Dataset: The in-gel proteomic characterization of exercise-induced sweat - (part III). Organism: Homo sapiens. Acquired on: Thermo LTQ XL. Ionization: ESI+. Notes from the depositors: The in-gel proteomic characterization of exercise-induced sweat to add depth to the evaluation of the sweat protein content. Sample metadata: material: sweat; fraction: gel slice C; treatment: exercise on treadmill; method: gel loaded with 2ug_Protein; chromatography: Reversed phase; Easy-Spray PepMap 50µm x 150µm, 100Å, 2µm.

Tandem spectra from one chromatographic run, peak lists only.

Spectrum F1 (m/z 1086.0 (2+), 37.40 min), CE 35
1207.5 1000; 964.5 973; 1189.6 230; 1190.5 131; 1694.9 100; 1048.7 97; 1068.8 65; 1068.1 47; 893.3 45; 946.6 44; 1894.9 43; 1164.6 38; 947.5 36; 1278.7 35; 1005.0 32; 1059.5 31; 1595.7 31

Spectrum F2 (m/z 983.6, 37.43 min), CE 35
625.3 1000; 496.1 831; 738.3 455; 397.1 424; 468.1 163; 488.4 104; 342.3 92; 965.7 89; 359.3 65; 607.3 59; 720.4 53; 587.5 47; 837.5 46; 368.7 44; 470.4 41; 369.3 35; 700.6 34

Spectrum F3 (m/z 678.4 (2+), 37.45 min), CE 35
870.6 1000; 660.4 293; 486.3 229; 969.6 198; 666.1 120; 565.7 119; 661.3 109; 632.5 92; 789.5 90; 468.2 90; 659.6 89; 650.6 81; 664.9 79; 387.1 74; 464.4 68; 902.7 63; 642.1 62; 663.8 61; 562.2 58; 625.5 57; 563.6 56; 742.3 54; 1017.7 54; 648.3 52; 1040.4 52; 669.6 48; 670.2 48; 622.4 47; 702.7 47; 649.4 44; 458.4 42; 646.1 40; 509.2 39; 454.9 39; 585.0 39; 735.6 39

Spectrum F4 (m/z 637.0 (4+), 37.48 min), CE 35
695.7 1000; 652.5 811; 619.2 685; 624.0 385; 689.5 365; 627.8 309; 569.7 277; 719.1 216; 618.4 210; 757.2 201; 444.1 188; 373.2 172; 567.8 139; 620.4 118; 608.4 106; 713.3 94; 573.2 94; 563.7 78; 657.6 74; 617.0 70; 574.7 66; 556.1 64; 536.2 63; 854.4 62; 568.5 61; 508.2 57; 593.4 56; 612.8 55; 683.5 55; 362.0 54; 558.1 53; 416.0 52; 600.8 52; 589.0 52; 752.6 51; 646.7 50

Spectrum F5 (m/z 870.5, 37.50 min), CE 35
852.6 1000; 611.5 649; 851.7 359; 724.7 305; 593.4 301; 853.5 262; 854.9 212; 844.0 211; 850.1 208; 696.5 205; 498.2 203; 706.5 171; 834.7 164; 314.2 162; 842.7 158; 798.3 151; 857.6 148; 583.5 142; 566.3 134; 849.3 132; 848.5 115; 837.7 113; 825.9 111; 480.6 106; 860.6 104; 427.4 102; 846.6 102; 724.0 99; 807.6 94; 835.6 92; 797.2 90; 806.8 90; 479.9 86; 847.3 78; 838.6 75; 777.8 75

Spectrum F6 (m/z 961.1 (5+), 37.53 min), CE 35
1204.2 1000; 903.4 257; 1148.9 92; 1144.2 82; 1148.2 61; 1304.4 57; 1203.5 37; 1236.9 34; 1076.5 34

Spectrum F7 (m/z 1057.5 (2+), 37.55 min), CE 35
1207.5 1000; 907.5 928; 1189.6 240; 1190.6 127; 1694.8 127; 889.5 115; 1040.2 79; 1039.4 76; 890.6 51; 1020.5 51; 938.9 50; 1007.4 41; 893.4 40; 802.4 39; 1221.5 37; 996.1 35; 1005.0 33; 1595.7 31

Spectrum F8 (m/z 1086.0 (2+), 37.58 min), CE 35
964.5 1000; 1207.5 946; 1189.6 218; 1190.6 187; 1068.6 130; 1694.7 121; 946.5 91; 1048.5 82; 1067.7 78; 1164.5 45; 1278.6 43; 1894.9 39; 1007.6 36; 1676.9 36; 947.6 32

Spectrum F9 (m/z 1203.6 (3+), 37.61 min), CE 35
1561.6 1000; 1461.7 856; 1186.5 553; 1552.6 458; 1611.6 403; 1404.5 376; 1518.1 373; 1111.5 361; 1170.8 332; 1562.5 290; 1165.6 266; 1185.6 240; 1610.9 239; 1666.5 235; 1171.7 231; 1452.7 218; 1175.0 214; 1117.1 208; 1675.2 207; 1164.7 186; 1360.7 182; 1105.6 179; 1138.1 176; 1174.3 174; 1188.5 174; 1191.9 171; 1074.7 166; 1184.4 166; 1183.4 161; 1361.5 160; 1146.2 158; 1158.6 158; 1333.0 154; 1289.5 151; 1288.9 147; 1453.9 146

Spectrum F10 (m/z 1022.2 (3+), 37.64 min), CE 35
1057.7 1000; 1170.8 998; 1114.2 851; 725.4 770; 1004.7 603; 951.6 556; 838.6 511; 977.4 330; 890.8 291; 1105.1 276; 1003.7 260; 1162.0 244; 1105.7 244; 947.9 236; 1287.9 224; 1205.2 217; 881.8 205; 1131.1 183; 1048.8 175; 978.6 166; 638.4 156; 882.6 154; 1001.2 151; 1214.3 146; 1243.7 136; 1345.2 136; 1050.5 136; 950.9 136; 1583.8 129; 1279.3 127; 995.2 127; 955.8 127; 825.8 123; 1008.2 122; 1427.0 120; 834.6 116

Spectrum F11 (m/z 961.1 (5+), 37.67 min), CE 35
1204.2 1000; 903.5 211; 1148.6 134; 1304.2 79; 1144.2 75; 1237.2 48; 1076.5 34

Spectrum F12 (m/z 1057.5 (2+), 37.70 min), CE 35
1103.7 1000; 945.5 826; 1039.4 693; 1113.0 462; 1038.4 368; 1005.8 332; 964.1 319; 1207.6 302; 1189.5 296; 907.3 275; 946.6 274; 1029.5 215; 889.3 203; 1025.8 181; 1159.7 151; 1035.6 151; 1483.3 146; 1030.9 145; 809.7 140; 999.2 136; 1094.8 123; 973.6 121; 1032.8 104; 1042.0 96; 1392.7 95; 996.8 93; 1028.7 93; 943.3 90; 990.9 89; 1033.6 89; 916.6 89; 701.0 88; 1112.0 88; 980.6 87; 981.6 87; 1023.8 87

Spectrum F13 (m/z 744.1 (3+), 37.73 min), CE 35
1008.9 1000; 732.5 300; 780.2 280; 726.4 239; 932.6 177; 758.5 165; 845.5 165; 650.0 159; 593.3 152; 1045.7 132; 728.2 130; 714.8 122; 601.6 104; 719.2 96; 658.2 95; 837.0 88; 725.7 85; 680.3 83; 705.5 77; 379.7 72; 951.7 70; 951.1 68; 722.6 68; 1046.7 61; 641.1 60; 727.2 60; 584.7 59; 684.8 59; 593.9 58; 759.5 57; 894.7 54; 693.3 51; 731.7 50; 708.0 47; 701.5 47; 894.1 46

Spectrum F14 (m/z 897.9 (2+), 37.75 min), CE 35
777.5 1000; 1000.4 418; 690.4 410; 778.5 293; 880.8 275; 447.3 259; 1018.3 211; 880.0 191; 1001.5 138; 1330.4 133; 691.5 119; 633.3 117; 1087.5 117; 1348.6 94; 1003.6 93; 1331.5 85; 890.6 79; 887.5 78; 1069.3 77; 774.4 69; 872.4 68; 759.5 65; 869.4 64; 1019.5 62; 876.2 61; 873.5 58; 870.6 57; 1070.4 55; 1162.5 52; 1105.5 52; 884.7 51; 888.8 50; 1349.7 49; 883.9 48; 854.4 45; 982.4 43

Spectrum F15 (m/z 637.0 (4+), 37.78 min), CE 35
695.6 1000; 652.7 876; 619.0 508; 623.9 429; 689.7 332; 569.8 271; 719.3 232; 568.3 226; 628.2 210; 757.4 180; 444.2 135; 373.1 109; 573.3 107; 657.6 87; 624.9 81; 620.4 63; 563.8 63; 374.0 58; 646.7 55; 556.3 51; 773.2 51; 572.4 50; 610.2 46; 574.4 46; 601.2 44; 536.2 44; 683.7 42; 249.0 39; 854.5 35; 746.0 35; 593.1 34; 487.0 34; 616.6 33; 608.6 32; 696.3 32; 416.2 31

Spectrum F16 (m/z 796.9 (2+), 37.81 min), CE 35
950.6 1000; 652.4 578; 505.3 424; 765.5 371; 1063.6 262; 923.5 248; 941.5 237; 1088.5 205; 778.9 179; 625.4 156; 512.2 146; 1134.7 143; 390.3 138; 893.5 131; 643.4 115; 675.9 111; 1203.6 110; 1070.5 108; 828.4 83; 779.6 83; 288.0 57; 494.2 56; 810.4 51; 933.5 50; 634.4 46; 667.1 44; 777.8 44; 624.8 44; 682.4 41; 1418.6 40; 530.3 40; 876.5 40; 1263.7 39; 938.0 34; 905.6 34; 607.4 34

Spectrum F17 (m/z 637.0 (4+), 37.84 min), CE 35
652.6 1000; 619.2 983; 695.5 762; 623.8 495; 618.3 354; 569.7 335; 719.2 280; 608.2 238; 689.6 185; 609.2 182; 373.2 148; 601.0 147; 573.3 144; 628.4 144; 568.2 144; 713.3 141; 444.0 140; 757.3 129; 627.5 125; 614.5 117; 622.2 115; 615.2 115; 543.0 111; 249.1 107; 620.5 105; 514.2 100; 486.7 100; 605.6 100; 625.2 98; 522.1 93; 574.6 92; 508.4 88; 572.3 84; 556.1 83; 590.8 82; 773.1 80

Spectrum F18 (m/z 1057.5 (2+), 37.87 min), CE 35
1039.3 1000; 1038.4 589; 945.5 380; 1103.6 369; 964.4 293; 1148.5 286; 1040.3 187; 984.5 179; 1029.9 175; 983.8 141; 867.1 133; 1005.4 119; 907.5 110; 889.5 105; 974.8 103; 876.0 100; 946.6 99; 1034.7 92; 1021.4 88; 992.7 87; 858.7 82; 1149.4 77; 993.7 74; 870.2 74; 1011.8 72; 1112.6 72; 1016.6 71; 965.7 70; 1095.3 67; 773.7 67; 927.1 63; 810.9 63; 925.2 63; 1015.4 62; 802.8 61; 1028.1 61

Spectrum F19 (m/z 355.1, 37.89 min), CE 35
266.9 1000; 285.0 168; 337.0 158; 339.1 37

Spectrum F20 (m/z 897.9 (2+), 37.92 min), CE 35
777.4 1000; 1000.4 356; 690.4 331; 880.5 315; 879.8 284; 778.6 250; 447.3 208; 1018.4 139; 1001.5 132; 633.5 110; 1087.5 107; 869.4 104; 1330.5 100; 887.4 96; 691.6 94; 1003.7 82; 1348.6 82; 1105.4 75; 774.4 71; 873.6 70; 1331.6 70; 871.4 64; 792.3 62; 1349.6 56; 872.7 56; 870.3 53; 883.9 53; 1019.5 52; 875.7 51; 866.9 51; 824.8 50; 1088.4 47; 877.5 46; 860.3 43; 1004.7 42; 1069.6 42

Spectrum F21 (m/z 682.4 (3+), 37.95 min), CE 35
900.3 1000; 712.5 282; 778.3 140; 667.5 128; 842.7 119; 356.8 92; 950.3 91; 970.6 78; 841.5 72; 973.9 67; 1075.6 64; 704.7 62; 638.3 59; 713.5 57; 891.7 51; 893.7 49; 438.3 45; 247.0 37; 1076.7 35; 891.1 33

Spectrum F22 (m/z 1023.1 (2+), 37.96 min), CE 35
1279.8 1000; 1280.8 414; 712.5 152; 970.6 135; 1333.6 130; 841.5 85; 842.7 83; 893.7 81; 638.3 81; 1075.6 75; 1407.9 70; 1334.7 66; 833.8 62; 1204.7 61; 1069.7 61; 900.3 51; 1262.8 50; 491.1 48; 392.2 48; 1408.9 46; 976.5 46; 971.6 42; 713.5 41; 695.6 40; 766.4 38; 696.5 37; 778.0 36; 823.5 36; 610.3 34; 539.2 33; 704.5 33; 1076.6 31; 593.3 31

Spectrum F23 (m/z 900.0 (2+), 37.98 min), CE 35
1279.7 1000; 1280.8 178; 778.2 169; 842.7 154; 970.6 152; 712.5 143; 841.6 88; 704.7 83; 1069.6 78; 1087.6 65; 829.4 59; 833.5 56; 770.6 43; 640.4 34; 695.4 34; 958.4 32

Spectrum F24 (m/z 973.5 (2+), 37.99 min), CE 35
1279.8 1000; 1280.8 421; 712.5 168; 842.7 151; 833.8 115; 539.1 86; 841.6 86; 778.2 85; 1234.6 82; 1069.6 68; 392.1 67; 704.6 63; 1105.7 54; 952.6 47; 1235.5 46; 843.9 39; 713.6 39; 1262.7 38; 955.7 38; 1407.8 34; 877.6 33; 696.4 32; 511.2 32; 823.5 31; 667.2 30

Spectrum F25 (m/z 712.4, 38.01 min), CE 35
453.2 1000; 566.3 665; 549.4 635; 340.2 433; 538.4 332; 694.5 316; 695.6 287; 532.3 266; 677.5 250; 436.2 239; 521.3 227; 425.4 221; 487.3 219; 625.4 173; 226.2 167; 341.3 132; 584.3 120; 548.6 98; 693.7 75; 470.4 68; 676.9 66; 435.3 65; 323.1 64; 339.5 61; 531.5 52; 384.1 47; 480.3 44; 356.1 39; 424.6 38; 407.5 38; 598.5 37; 451.3 34; 373.4 30

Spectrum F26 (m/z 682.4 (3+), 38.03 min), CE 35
900.0 1000; 900.6 713; 712.5 453; 667.6 282; 778.2 231; 842.7 221; 356.8 139; 973.9 123; 970.5 120; 841.5 116; 638.3 107; 704.7 103; 1075.5 98; 713.5 94; 950.0 91; 438.4 86; 950.8 84; 891.7 67; 1333.7 65; 247.0 57; 891.1 53; 893.4 50; 894.1 50; 1205.6 47; 696.4 46; 1076.5 46; 653.4 46; 1204.5 44; 602.8 41; 219.1 41; 976.6 38; 971.6 38; 491.2 34; 901.3 31; 1334.8 30

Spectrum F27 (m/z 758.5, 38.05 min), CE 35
627.3 1000; 498.3 885; 609.4 564; 480.2 424; 740.4 300; 470.2 272; 538.1 271; 385.1 206; 722.4 180; 409.1 179; 367.0 140; 599.4 106; 496.3 105; 514.4 101; 651.3 79; 574.3 77; 453.3 76; 425.4 70; 582.4 66; 608.8 65; 254.1 61; 357.4 50; 296.2 50; 452.4 49; 443.2 48; 556.4 47; 591.3 47; 712.5 45; 478.2 43; 339.1 42; 314.0 40; 739.7 40; 427.2 38; 340.3 37; 435.3 36; 495.7 35

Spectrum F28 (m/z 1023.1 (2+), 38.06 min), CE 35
1279.8 1000; 1280.8 469; 712.5 171; 970.5 135; 1333.7 114; 638.2 86; 1075.6 85; 1407.9 81; 842.7 77; 841.6 76; 1204.8 74; 704.7 63; 778.1 59; 1334.7 59; 1069.6 53; 833.9 51; 1262.7 51; 392.1 44; 900.3 43; 491.1 42; 1409.0 42; 894.2 41; 893.5 41; 971.5 40; 976.5 40; 696.5 38; 823.5 38; 610.3 36; 713.5 36; 695.5 35; 1182.8 33; 539.0 32; 620.3 32; 1133.6 32; 1554.9 32

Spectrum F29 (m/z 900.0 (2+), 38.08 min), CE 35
1279.7 1000; 1280.8 582; 778.2 269; 842.8 201; 712.5 182; 970.6 158; 704.7 111; 841.6 100; 1069.7 81; 834.1 66; 829.4 61; 1087.5 59; 833.5 55; 971.6 54; 713.5 54; 882.4 47; 696.3 47; 1262.8 45; 958.5 41; 770.4 39; 1070.7 38; 392.0 37; 695.5 34; 883.2 34; 1281.8 32

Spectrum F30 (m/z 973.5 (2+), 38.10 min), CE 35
1279.8 1000; 1280.8 464; 712.5 158; 842.6 109; 833.8 105; 539.2 84; 778.0 78; 392.2 76; 841.5 69; 843.2 67; 1234.8 62; 1105.7 58; 1069.6 56; 952.5 49; 844.2 48; 778.7 43; 955.5 42; 1262.8 39; 704.4 39; 713.6 38; 1235.7 38; 877.6 37; 511.2 37; 823.6 35; 695.7 33; 667.2 31

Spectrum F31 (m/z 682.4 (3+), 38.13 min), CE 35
900.3 1000; 712.6 269; 778.2 141; 842.8 116; 667.4 105; 356.9 98; 950.3 89; 970.5 73; 841.6 71; 1075.6 61; 713.6 58; 668.1 57; 438.3 51; 638.3 51; 704.7 51; 891.1 51; 893.8 45; 891.8 43; 247.0 36; 1076.6 36; 973.4 35; 974.1 34

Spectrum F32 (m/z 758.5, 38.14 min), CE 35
627.4 1000; 498.2 919; 609.3 694; 740.4 412; 480.3 372; 470.3 232; 538.3 229; 385.1 208; 722.4 179; 409.3 172; 514.3 136; 599.4 129; 496.4 113; 425.1 95; 651.3 93; 367.3 87; 574.3 81; 452.5 76; 453.4 71; 254.0 59; 582.3 57; 366.6 56; 469.5 56; 357.2 49; 296.1 48; 339.2 48; 556.3 46; 479.7 44; 427.3 42; 564.3 42; 443.3 40; 712.4 40; 695.3 40; 478.2 39; 374.2 38; 581.4 38

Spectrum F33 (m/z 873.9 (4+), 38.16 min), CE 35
1032.0 1000; 688.3 259; 737.4 166; 1105.3 142; 858.4 115; 716.6 114; 947.8 88; 797.4 84; 707.7 70; 1031.2 63; 856.6 62; 833.4 61; 1431.5 53; 1284.6 52; 834.2 51; 926.4 49; 857.6 46; 698.3 46; 1106.2 36; 853.8 36; 1155.5 31

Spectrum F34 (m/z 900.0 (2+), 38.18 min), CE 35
1279.8 1000; 778.0 193; 1280.8 182; 970.6 143; 842.5 140; 712.6 117; 1069.7 75; 841.5 73; 704.5 73; 833.6 56; 829.5 56; 882.3 55; 778.7 54; 1087.6 53; 881.3 47; 770.4 44; 843.3 42; 640.5 42; 712.0 36; 958.6 35; 823.6 32; 1652.9 31

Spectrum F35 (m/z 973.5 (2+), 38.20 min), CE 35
1279.7 1000; 712.4 177; 954.7 127; 842.5 97; 1069.5 95; 833.6 88; 1234.6 81; 1280.9 77; 778.0 76; 1126.5 74; 539.3 71; 955.7 70; 841.7 64; 873.1 62; 954.1 59; 952.7 58; 392.1 57; 1105.5 57; 1266.3 55; 1344.5 52; 704.5 49; 714.5 46; 1343.6 46; 877.6 42; 713.4 38; 1019.8 38; 1240.4 37; 890.4 35; 696.5 33; 1407.9 32; 1183.1 32; 695.5 31; 511.2 31; 843.6 30

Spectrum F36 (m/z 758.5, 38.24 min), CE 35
498.4 1000; 627.5 994; 609.3 718; 480.2 440; 740.4 361; 538.1 293; 722.3 230; 385.3 202; 470.5 195; 409.3 178; 514.2 150; 599.4 140; 366.9 139; 496.2 131; 469.9 110; 626.9 107; 453.3 94; 425.1 93; 651.4 80; 582.4 69; 452.4 67; 574.4 61; 374.2 57; 443.2 56; 357.2 55; 478.1 53; 295.7 53; 340.2 53; 384.7 52; 254.3 49; 408.6 48; 556.4 47; 314.2 46; 712.5 45; 581.6 44; 739.8 44

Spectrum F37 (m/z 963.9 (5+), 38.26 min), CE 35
1204.1 1000; 903.3 227; 1151.9 135; 1308.8 78; 1147.5 61; 1241.7 45; 1076.5 37

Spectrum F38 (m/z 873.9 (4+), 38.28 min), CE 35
1031.6 1000; 1032.3 601; 688.2 370; 1105.3 264; 737.3 206; 833.7 190; 947.7 179; 716.4 173; 856.3 160; 858.1 157; 797.3 152; 1284.6 106; 926.5 96; 1431.5 93; 857.0 86; 698.6 82; 855.4 61; 1155.7 60; 899.7 58; 858.7 57; 932.7 57; 707.4 54; 983.4 54; 800.7 51; 717.1 48; 780.4 48; 642.8 47; 667.0 44; 708.1 42; 569.5 39; 1170.3 38; 702.5 36; 890.0 36; 1432.5 34; 1040.4 33; 1227.4 31

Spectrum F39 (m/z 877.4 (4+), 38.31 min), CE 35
1032.3 1000; 1038.9 930; 1031.5 646; 861.9 419; 859.6 328; 693.1 312; 737.4 249; 742.1 216; 1105.9 215; 688.1 201; 723.6 183; 1112.4 181; 1039.9 162; 811.4 162; 860.6 148; 858.8 130; 688.7 128; 834.3 125; 1105.1 121; 856.9 116; 833.5 116; 954.7 107; 716.2 107; 797.3 86; 948.1 83; 841.1 82; 850.6 82; 857.7 82; 667.2 80; 698.6 78; 712.4 78; 707.6 77; 715.1 77; 1284.7 74; 897.3 69; 1169.4 68

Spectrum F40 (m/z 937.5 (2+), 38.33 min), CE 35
836.7 1000; 686.5 690; 886.6 389; 1296.8 250; 1188.6 199; 988.6 159; 785.6 133; 1086.7 113; 985.7 108; 1297.9 98; 578.2 97; 887.6 96; 687.5 93; 1170.7 84; 1189.6 83; 919.8 79; 1152.5 72; 1089.5 55; 970.6 53; 788.5 53; 1153.5 45; 889.5 42; 1171.7 40; 1087.8 37; 986.7 35; 1170.0 34; 906.9 33
